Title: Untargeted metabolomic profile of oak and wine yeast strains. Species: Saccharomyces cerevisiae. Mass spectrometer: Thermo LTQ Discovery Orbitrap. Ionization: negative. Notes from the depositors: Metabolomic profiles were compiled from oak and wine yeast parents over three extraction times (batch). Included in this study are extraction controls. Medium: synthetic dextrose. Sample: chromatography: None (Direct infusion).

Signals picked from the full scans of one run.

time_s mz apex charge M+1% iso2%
11 234.878 9.9e4 - - -
11 352.833 9.1e4 - - -
11 195.531 6.0e4 - - -
11 232.883 2.2e6 - - -
11 89.025 5.3e5 - - -
11 113.025 4.2e5 - - -
11 368.807 4.0e5 - - -
11 655.672 2.9e5 - - -
11 196.923 2.2e5 - - -
11 78.959 1.7e5 - - -
11 656.163 1.6e5 - - -
11 495.042 1.6e5 - - -
11 102.056 1.3e5 - - -
11 270.839 9.0e4 - - -
11 164.021 8.3e4 - - -
11 164.008 8.2e4 - - -
11 72.900 7.6e4 - - -
11 422.230 7.5e4 - - -
11 254.958 7.1e4 - - -
11 164.030 7.1e4 - - -
11 164.000 5.6e4 - - -
11 72.888 5.1e4 - - -
11 118.051 5.0e4 - - -
11 72.902 4.8e4 - - -
11 72.885 4.7e4 - - -
11 72.872 4.1e4 - - -
11 699.738 4.0e4 - - -
11 312.172 3.8e4 - - -
11 357.009 2.9e4 - - -
11 241.217 2.5e4 - - -
12 96.970 6.3e5 - - -
12 194.937 5.2e5 - - -
12 101.025 4.7e5 - - -
12 655.807 3.2e5 - - -
12 71.014 2.5e5 - - -
12 326.610 1.9e5 - - -
12 134.916 1.6e5 - - -
12 143.035 1.2e5 - - -
12 224.948 1.0e5 - - -
12 87.009 1.0e5 - - -
12 370.804 8.7e4 - - -
12 163.933 7.5e4 - - -
12 163.915 7.4e4 - - -
12 164.004 7.1e4 - - -
12 72.882 4.9e4 - - -
12 164.012 4.3e4 - - -
12 116.072 3.9e4 - - -
12 655.921 3.2e5 - - -
12 96.963 1.4e5 - - -
12 450.902 1.2e5 - - -
12 163.994 1.1e5 - - -
12 306.076 9.9e4 - - -
12 206.937 9.1e4 - - -
12 72.874 8.4e4 - - -
12 163.986 6.6e4 - - -
12 131.035 5.3e4 - - -
12 404.044 3.8e4 - - -
12 72.839 5.2e4 - - -
12 195.535 3.5e4 - - -
13 655.251 2.8e5 - - -
13 654.683 8.0e4 - - -
13 163.775 7.7e4 - - -
13 272.056 7.7e4 - - -
13 163.745 5.3e4 - - -
13 277.023 4.7e5 - - -
13 232.893 2.8e5 - - -
13 654.956 2.4e5 - - -
13 326.636 1.9e5 - - -
13 314.979 1.7e5 - - -
13 654.719 1.0e5 - - -
13 163.740 6.9e4 - - -
13 163.751 6.0e4 - - -
13 280.985 5.3e4 - - -
13 72.772 5.3e4 - - -
13 72.787 4.9e4 - - -
13 216.919 4.0e4 - - -
13 406.763 3.6e4 - - -
13 196.261 2.9e4 - - -
14 277.033 3.3e5 - - -
14 655.430 2.1e5 - - -
14 326.624 1.7e5 - - -
14 163.805 9.1e4 - - -
14 163.810 8.2e4 - - -
14 72.816 7.2e4 - - -
14 72.820 6.2e4 - - -
14 72.814 5.9e4 - - -
14 72.801 5.2e4 - - -
14 72.807 5.4e4 - - -
14 338.989 5.4e4 - - -
14 679.657 4.6e4 - - -
15 655.791 3.2e5 - - -
15 655.593 2.9e5 - - -
15 655.554 2.6e5 - - -
15 163.933 9.6e4 - - -
15 163.874 8.2e4 - - -
15 72.862 6.8e4 - - -
15 72.864 5.5e4 - - -
15 72.865 3.9e4 - - -
15 72.859 3.9e4 - - -
15 72.857 2.5e4 - - -
15 163.786 7.9e4 - - -
15 168.991 7.7e4 - - -
15 72.817 7.6e4 - - -
15 163.771 5.3e4 - - -
16 655.577 4.0e5 - - -
16 174.089 1.4e5 - - -
16 132.030 9.8e4 - - -
16 163.854 7.8e4 - - -
16 163.825 7.8e4 - - -
16 397.075 5.7e4 - - -
16 146.046 3.6e5 - - -
16 655.258 2.8e5 - - -
16 128.036 2.5e5 - - -
16 325.125 1.2e5 - - -
16 163.793 9.9e4 - - -
16 156.991 9.5e4 - - -
16 163.861 6.9e4 - - -
16 194.947 6.4e4 - - -
16 184.002 6.2e4 - - -
16 244.893 3.4e4 - - -
16 281.969 3.1e4 - - -
17 655.324 4.2e5 - - -
17 326.630 1.9e5 - - -
17 163.835 9.4e4 - - -
17 72.807 7.1e4 - - -
17 99.009 4.8e4 - - -
17 354.152 4.3e4 - - -
17 654.583 4.1e4 - - -
17 655.361 4.6e5 - - -
17 359.119 2.9e5 1 15 -
17 655.633 2.1e5 - - -
17 163.831 1.2e5 - - -
17 72.812 8.0e4 - - -
17 163.802 7.4e4 - - -
17 217.012 5.5e4 - - -
17 352.935 5.1e4 - - -
17 190.882 3.7e4 - - -
17 293.180 3.6e4 - - -
18 163.761 8.9e4 - - -
18 72.789 7.7e4 - - -
18 72.791 5.6e4 - - -
18 158.970 5.2e4 - - -
18 72.764 3.8e4 - - -
18 232.929 3.8e4 - - -
18 72.766 3.5e4 - - -
18 654.884 3.0e5 - - -
18 655.024 1.3e5 - - -
18 163.735 6.0e4 - - -
18 72.780 6.0e4 - - -
18 72.792 5.6e4 - - -
18 72.776 5.5e4 - - -
18 72.779 5.0e4 - - -
18 72.783 4.4e4 - - -
18 72.785 4.3e4 - - -
18 72.762 3.9e4 - - -
18 72.770 3.8e4 - - -
18 357.014 2.2e4 - - -
19 326.637 1.2e5 - - -
19 785.230 5.0e4 - - -
19 232.902 3.9e4 - - -
19 183.018 3.7e4 - - -
19 170.970 3.4e4 - - -
19 81.657 2.3e4 - - -
19 655.002 4.2e5 - - -
19 654.916 1.8e5 - - -
19 654.793 1.2e5 3 170 -
19 163.789 9.2e4 - - -
19 163.780 7.5e4 - - -
19 163.767 6.4e4 - - -
19 72.794 5.8e4 - - -
19 163.720 5.3e4 - - -
19 163.724 5.3e4 - - -
19 72.804 4.7e4 - - -
19 72.774 4.3e4 - - -
19 72.754 4.3e4 - - -
19 163.729 4.1e4 - - -
19 73.030 2.5e4 - - -
19 72.736 2.3e4 - - -
20 163.953 4.0e4 - - -
20 655.387 3.3e5 - - -
20 655.677 3.0e5 - - -
20 655.075 1.8e5 - - -
20 367.105 1.5e5 - - -
20 163.850 1.0e5 - - -
20 326.646 5.9e4 - - -
20 196.258 2.9e4 - - -
21 163.857 9.3e4 - - -
21 163.839 8.8e4 - - -
21 72.818 6.3e4 - - -
21 205.035 4.6e4 - - -
21 419.588 3.2e4 - - -
21 655.271 4.5e5 3 65 -
21 326.620 2.0e5 - - -
21 163.806 8.8e4 - - -
21 163.827 7.5e4 - - -
21 163.950 3.1e4 - - -
22 163.860 7.1e4 - - -
22 655.535 2.9e5 - - -
22 163.899 1.1e5 - - -
22 163.866 9.8e4 - - -
22 272.837 4.8e4 - - -
23 655.634 2.7e5 - - -
23 655.842 2.6e5 - - -
23 163.870 9.3e4 - - -
23 72.864 4.9e4 - - -
23 72.869 3.3e4 - - -
23 72.891 2.4e4 - - -
23 655.693 4.1e5 - - -
23 655.893 2.6e5 - - -
23 655.948 2.0e5 - - -
23 163.925 1.1e5 - - -
23 656.039 7.9e4 - - -
23 163.974 7.0e4 - - -
23 163.969 5.8e4 - - -
23 72.881 4.8e4 - - -
23 72.878 4.2e4 - - -
23 72.883 4.0e4 - - -
24 163.917 1.1e5 - - -
24 195.530 6.8e4 - - -
24 72.860 5.8e4 - - -
24 72.848 5.2e4 - - -
24 72.875 4.6e4 - - -
24 163.986 3.8e4 - - -
24 195.535 2.6e4 - - -
24 163.934 7.4e4 - - -
24 72.866 4.8e4 - - -
24 163.953 4.8e4 - - -
24 94.981 3.0e4 - - -
25 655.205 3.1e5 - - -
25 157.064 2.1e5 - - -
25 159.007 1.7e5 - - -
25 160.949 1.3e5 - - -
25 336.817 1.3e5 - - -
25 238.859 8.4e4 - - -
25 163.881 8.0e4 - - -
25 272.828 7.1e4 - - -
25 320.844 6.2e4 - - -
25 72.792 5.5e4 - - -
25 190.883 4.9e4 - - -
25 236.861 4.0e5 - - -
25 655.283 1.5e5 - - -
25 163.939 7.8e4 - - -
25 656.129 5.6e4 - - -
25 163.947 5.5e4 - - -
25 679.686 4.4e4 - - -
25 358.800 3.0e4 - - -
25 81.650 1.9e4 - - -
26 655.850 1.8e5 - - -
26 656.057 1.4e5 - - -
26 656.027 1.3e5 - - -
26 656.099 8.3e4 - - -
26 72.831 5.6e4 - - -
26 351.221 5.1e4 - - -
26 655.412 3.2e5 - - -
26 655.766 1.8e5 - - -
26 116.960 8.5e4 - - -
26 163.930 7.0e4 - - -
26 154.916 5.9e4 - - -
26 163.831 5.3e4 - - -
27 198.905 1.6e5 - - -
27 326.623 1.3e5 - - -
27 220.887 1.2e5 - - -
27 115.017 1.2e5 - - -
27 162.049 6.9e4 - - -
27 163.944 6.4e4 - - -
27 656.343 5.9e4 - - -
27 72.857 5.1e4 - - -
27 293.180 5.1e4 - - -
27 125.025 4.3e4 - - -
27 276.853 4.1e4 - - -
27 292.827 4.0e4 - - -
27 374.774 3.8e4 - - -
27 163.877 1.1e5 - - -
27 196.962 6.8e4 - - -
27 655.257 3.7e5 - - -
27 655.293 3.4e5 - - -
27 163.810 7.0e4 - - -
27 72.821 6.7e4 - - -
27 72.807 5.4e4 - - -
27 195.526 5.0e4 - - -
27 395.248 3.4e4 - - -
28 655.232 3.4e5 - - -
28 163.813 8.2e4 - - -
28 163.822 7.8e4 - - -
28 72.784 4.8e4 - - -
28 163.782 4.0e4 - - -
28 655.373 3.9e5 - - -
28 326.568 8.3e4 - - -
28 72.807 6.4e4 - - -
28 72.795 4.7e4 - - -
28 357.004 3.5e4 - - -
28 338.815 2.9e4 - - -
28 72.765 1.9e4 - - -
29 655.076 3.0e5 2 117 -
29 655.194 2.9e5 - - -
29 655.148 2.4e5 - - -
29 326.599 1.9e5 - - -
29 163.818 8.1e4 - - -
29 163.789 7.5e4 - - -
29 163.761 6.8e4 - - -
29 72.797 5.1e4 - - -
29 72.779 3.2e4 - - -
29 163.841 7.6e4 - - -
29 699.730 4.1e4 - - -
30 655.603 4.6e5 - - -
30 655.981 1.2e5 - - -
30 163.912 9.7e4 - - -
30 72.851 6.9e4 - - -
30 656.209 6.5e4 - - -
30 485.923 4.8e4 - - -
30 173.104 3.0e4 - - -
30 654.935 1.2e5 - - -
30 326.582 1.0e5 - - -
30 163.799 9.4e4 - - -
30 163.751 5.7e4 - - -
30 72.787 5.0e4 - - -
30 72.792 4.8e4 - - -
31 655.313 4.8e5 - - -
31 72.810 8.7e4 - - -
31 163.776 6.9e4 - - -
31 72.815 6.6e4 - - -
31 163.771 6.4e4 - - -
31 163.805 5.8e4 - - -
31 654.872 5.5e4 - - -
31 163.734 3.6e4 - - -
31 163.756 3.0e4 - - -
31 655.401 3.2e5 - - -
31 163.867 8.1e4 - - -
32 163.871 9.9e4 - - -
32 163.953 7.8e4 - - -
32 326.606 1.9e5 - - -
33 655.652 3.4e5 - - -
33 655.692 3.3e5 - - -
33 655.614 3.3e5 - - -
33 655.724 3.0e5 - - -
33 163.892 7.9e4 - - -
33 182.931 4.2e4 - - -
33 320.843 3.8e4 - - -
33 308.198 2.7e4 - - -
33 655.828 2.0e5 - - -
33 785.239 4.5e4 - - -
33 59.014 3.3e4 - - -
34 655.428 5.3e5 - - -
34 655.195 1.9e5 - - -
34 163.873 1.3e5 - - -
34 143.035 4.4e4 - - -
34 99.009 4.1e4 - - -
34 327.301 3.7e4 - - -
34 115.077 3.0e4 - - -
34 163.820 5.0e4 - - -
34 72.840 4.9e4 - - -
34 485.927 4.3e4 - - -
34 141.090 3.8e4 - - -
35 326.624 1.6e5 - - -
35 163.925 8.8e4 - - -
35 655.538 3.3e5 - - -
35 655.142 2.0e5 3 125 -
35 655.840 1.2e5 - - -
35 163.900 8.8e4 - - -
35 654.882 5.0e4 - - -
36 655.490 4.7e5 - - -
36 655.528 4.5e5 - - -
36 655.295 5.6e5 - - -
36 655.085 2.1e5 - - -
36 163.821 1.0e5 - - -
36 163.787 7.8e4 - - -
36 72.802 6.3e4 - - -
37 655.183 3.2e5 - - -
37 655.338 3.0e5 - - -
37 655.048 2.6e5 - - -
37 326.576 8.5e4 - - -
37 72.799 7.5e4 - - -
37 163.803 7.3e4 - - -
37 163.782 7.3e4 - - -
37 163.792 6.2e4 - - -
37 163.811 5.7e4 - - -
37 143.108 3.3e4 - - -
37 163.962 7.7e4 - - -
37 72.866 7.4e4 - - -
37 163.945 7.3e4 - - -
37 72.869 4.9e4 - - -
37 72.866 4.7e4 - - -
37 72.897 4.3e4 - - -
38 655.372 4.1e5 1 16 -
38 655.800 1.9e5 - - -
38 163.848 8.7e4 - - -
38 654.973 6.0e4 - - -
39 655.587 3.5e5 - - -
39 163.930 9.1e4 - - -
39 327.301 4.5e4 - - -
39 293.179 4.1e4 - - -
39 655.962 4.4e5 - - -
39 655.862 3.9e5 - - -
39 655.812 3.3e5 - - -
39 656.046 1.7e5 - - -
39 72.886 9.7e4 - - -
39 163.984 8.0e4 - - -
39 163.976 7.1e4 - - -
39 163.965 6.2e4 - - -
39 72.878 6.2e4 - - -
